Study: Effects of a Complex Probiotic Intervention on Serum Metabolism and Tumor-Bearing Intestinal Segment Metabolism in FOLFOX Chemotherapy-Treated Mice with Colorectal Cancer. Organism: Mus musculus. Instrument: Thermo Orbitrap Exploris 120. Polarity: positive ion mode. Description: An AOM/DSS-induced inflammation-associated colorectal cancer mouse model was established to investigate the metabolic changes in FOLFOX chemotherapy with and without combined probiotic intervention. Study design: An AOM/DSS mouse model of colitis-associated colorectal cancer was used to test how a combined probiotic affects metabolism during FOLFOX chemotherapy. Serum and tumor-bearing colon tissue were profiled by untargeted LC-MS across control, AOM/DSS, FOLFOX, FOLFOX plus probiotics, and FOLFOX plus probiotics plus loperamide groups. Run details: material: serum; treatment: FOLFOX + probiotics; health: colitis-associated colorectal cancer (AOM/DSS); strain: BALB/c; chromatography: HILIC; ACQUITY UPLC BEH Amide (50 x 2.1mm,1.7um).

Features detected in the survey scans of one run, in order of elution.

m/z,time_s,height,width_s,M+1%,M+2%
197.973,73,1.9e5,7,-,-
666.054,73,1.8e5,5,-,-
563.523,73,1.7e5,9,-,-
132.899,73,1.6e5,16,-,-
286.044,73,1.4e5,6,-,-
873.075,74,1.6e6,21,-,-
232.043,74,7.0e5,15,-,-
739.101,74,5.4e5,11,-,-
345.003,74,3.8e5,15,-,-
356.982,74,3.2e5,11,-,-
739.987,74,3.0e5,13,-,-
79.896,74,2.9e5,21,-,-
723.532,74,1.8e5,9,-,-
207.072,74,1.7e5,9,-,-
536.165,74,1.5e5,57,-,-
813.081,74,1.5e5,6,-,-
115.063,75,2.6e6,6,-,-
181.037,75,2.4e6,17,-,-
819.073,75,1.6e6,19,-,-
825.064,75,6.4e5,18,-,-
341.044,75,6.2e5,15,-,-
358.979,75,6.1e5,13,-,-
200.078,75,6.0e5,5,-,-
268.104,75,5.2e5,6,-,-
251.101,75,4.9e5,5,-,-
847.607,75,4.3e5,5,49,-
152.022,75,4.1e5,5,-,-
88.064,75,3.4e5,10,-,-
110.035,75,3.3e5,7,-,-
846.596,75,3.1e5,5,-,-
871.627,75,2.5e5,5,-,-
141.067,75,2.5e5,10,-,-
715.146,75,2.4e5,20,-,-
711.570,75,2.2e5,11,-,-
124.040,75,2.2e5,7,-,-
196.067,75,2.1e5,11,-,-
716.555,75,1.9e5,14,-,-
291.038,75,1.7e5,20,-,-
132.677,75,1.6e5,28,-,-
343.041,75,1.6e5,18,-,-
90.061,75,1.5e5,5,-,-
94.040,75,1.5e5,6,-,-
182.103,75,3.2e6,6,8,-
175.001,75,2.9e6,5,-,-
552.060,75,2.2e6,21,-,-
295.066,75,6.1e5,4,-,-
1186.103,75,5.0e5,19,-,-
337.050,75,4.2e5,12,-,-
154.072,75,3.6e5,5,-,-
119.035,75,3.5e5,7,-,-
105.090,75,3.0e5,8,-,-
553.558,75,2.7e5,17,-,-
869.081,75,2.7e5,16,-,-
714.029,75,2.5e5,20,-,-
1118.577,75,2.5e5,17,-,-
843.576,75,2.2e5,7,-,-
827.061,75,2.0e5,14,-,-
804.553,75,2.0e5,5,-,-
554.557,75,2.0e5,17,-,-
976.084,75,1.8e5,3,-,-
364.084,75,1.7e5,7,-,-
899.658,75,1.6e5,5,-,-
722.054,75,1.5e5,11,-,-
919.628,75,1.5e5,4,-,-
818.074,75,1.2e5,8,-,-
180.038,75,1.2e5,8,-,-
159.028,76,2.7e6,5,-,-
556.054,76,7.3e5,18,-,-
210.135,76,5.5e5,7,-,-
136.048,76,5.5e5,5,-,-
656.069,76,5.2e5,25,-,-
456.405,76,3.7e5,13,-,-
844.525,76,2.0e5,9,-,-
163.042,76,1.8e5,3,-,-
178.040,76,1.8e5,9,-,-
822.069,76,1.7e5,13,-,-
137.039,77,3.0e6,6,-,-
86.096,77,1.1e6,3,-,-
181.053,77,8.9e5,7,-,-
100.039,77,8.0e5,11,-,-
137.057,77,6.4e5,7,-,-
137.087,77,6.4e5,6,-,-
84.081,77,3.1e5,60,-,-
874.572,77,3.0e5,18,-,-
346.038,77,2.6e5,11,-,-
183.996,77,2.2e5,13,-,-
81.045,77,2.1e5,7,-,-
181.010,77,1.6e5,3,-,-
98.096,77,1.5e5,27,-,-
132.455,77,1.4e5,19,-,-
79.119,77,1.3e5,13,-,-
102.128,77,2.6e6,45,-,-
129.066,77,1.2e6,9,-,-
137.055,77,1.1e6,7,-,-
1199.085,77,4.1e5,17,-,-
137.030,77,4.0e5,7,-,-
159.076,77,3.9e5,21,-,-
114.074,77,3.4e5,8,-,-
611.185,77,3.0e5,41,-,-
686.201,77,2.1e5,57,-,-
279.093,77,1.7e5,56,-,-
137.059,78,5.0e5,9,-,-
418.553,78,4.3e5,18,-,-
258.108,78,4.0e5,5,-,-
472.342,78,2.0e5,11,-,-
611.054,78,1.9e5,22,-,-
457.407,78,1.6e5,7,-,-
715.563,78,1.5e5,5,-,-
283.175,78,1.4e5,8,-,-
476.373,78,1.4e5,7,-,-
146.060,78,1.3e5,5,-,-
454.389,79,1.2e6,11,29,-
980.079,79,6.7e5,31,-,-
112.050,79,5.8e5,7,-,-
259.092,79,5.7e5,5,-,-
526.431,79,2.8e5,44,-,-
223.071,79,2.6e5,5,-,-
442.388,79,2.3e5,11,-,-
85.028,79,2.0e5,23,-,-
186.944,79,1.6e5,15,-,-
880.066,79,1.4e5,17,-,-
97.040,79,1.2e5,15,-,-
452.373,79,5.8e5,14,-,-
1115.583,79,4.4e5,31,-,-
203.081,79,3.6e5,27,-,-
1117.580,79,2.8e5,23,-,-
170.970,79,1.6e5,15,-,-
414.141,79,1.4e5,3,-,-
714.998,79,1.3e5,6,-,-
666.055,79,1.2e5,15,-,-
366.549,79,1.1e5,5,-,-
1031.085,80,2.7e5,18,94,-
714.564,80,2.5e5,16,-,-
220.108,80,1.8e5,24,-,-
999.079,80,1.7e5,13,-,-
421.549,80,1.6e5,15,-,-
820.072,80,1.4e5,14,-,-
715.129,80,1.3e5,7,-,-
288.005,80,1.1e5,7,-,-
89.738,80,1.4e6,8,-,-
420.550,80,3.0e5,15,-,-
977.084,80,2.1e5,15,-,-
311.548,80,2.1e5,23,-,-
474.552,80,1.6e5,4,-,-
927.076,80,1.6e5,12,-,-
758.222,80,1.4e5,25,-,-
416.556,80,1.2e5,9,-,-
658.066,81,9.3e5,30,-,-
1113.587,81,5.8e5,23,-,-
982.077,81,5.5e5,21,-,-
839.699,81,2.5e5,18,-,-
440.373,81,2.4e5,15,-,-
453.377,81,2.0e5,13,-,-
1069.748,81,1.4e5,7,-,-
177.039,81,9.0e4,5,-,-
981.078,82,5.0e5,31,-,-
450.357,82,3.7e5,16,30,-
712.568,82,2.4e5,17,-,-
713.566,82,2.3e5,19,-,-
482.324,82,2.0e5,31,-,-
997.083,82,1.8e5,17,-,-
199.180,82,1.6e5,15,-,-
596.342,82,1.4e5,8,-,-
1109.592,82,1.3e5,5,-,-
908.077,82,1.2e5,4,-,-
426.372,83,3.5e5,12,-,-
1114.585,83,5.0e5,30,-,-
1037.077,83,2.6e5,17,-,-
1088.083,83,1.9e5,17,-,-
1086.084,83,1.5e5,7,-,-
313.545,83,1.3e5,8,-,-
429.377,84,2.2e6,12,-,-
89.849,84,1.2e6,6,-,-
158.117,84,7.9e5,3,-,-
978.083,84,3.8e5,23,-,-
998.413,84,2.5e5,9,-,-
908.743,84,2.1e5,11,-,-
1087.416,84,2.1e5,7,-,-
910.073,84,1.7e5,6,-,-
205.086,84,1.6e5,21,-,-
909.408,84,1.5e5,7,-,-
473.553,84,1.5e5,7,-,-
910.739,84,1.3e5,7,-,-
859.669,84,1.3e5,11,-,-
568.340,84,9.6e4,5,-,-
776.578,84,2.8e6,13,-,-
183.051,84,5.6e5,5,-,-
365.550,84,1.8e5,29,-,-
183.996,84,1.3e5,5,-,-
985.070,84,1.2e5,13,-,-
86.287,84,1.2e5,9,-,-
80.948,84,1.1e5,6,-,-
89.738,85,2.7e6,5,-,-
807.563,85,9.7e5,11,-,-
1112.588,85,4.5e5,19,-,-
127.073,85,3.5e5,6,-,-
446.326,85,3.1e5,11,-,-
494.324,85,1.7e5,5,-,-
312.547,85,1.7e5,22,-,-
500.054,85,1.1e5,6,-,-
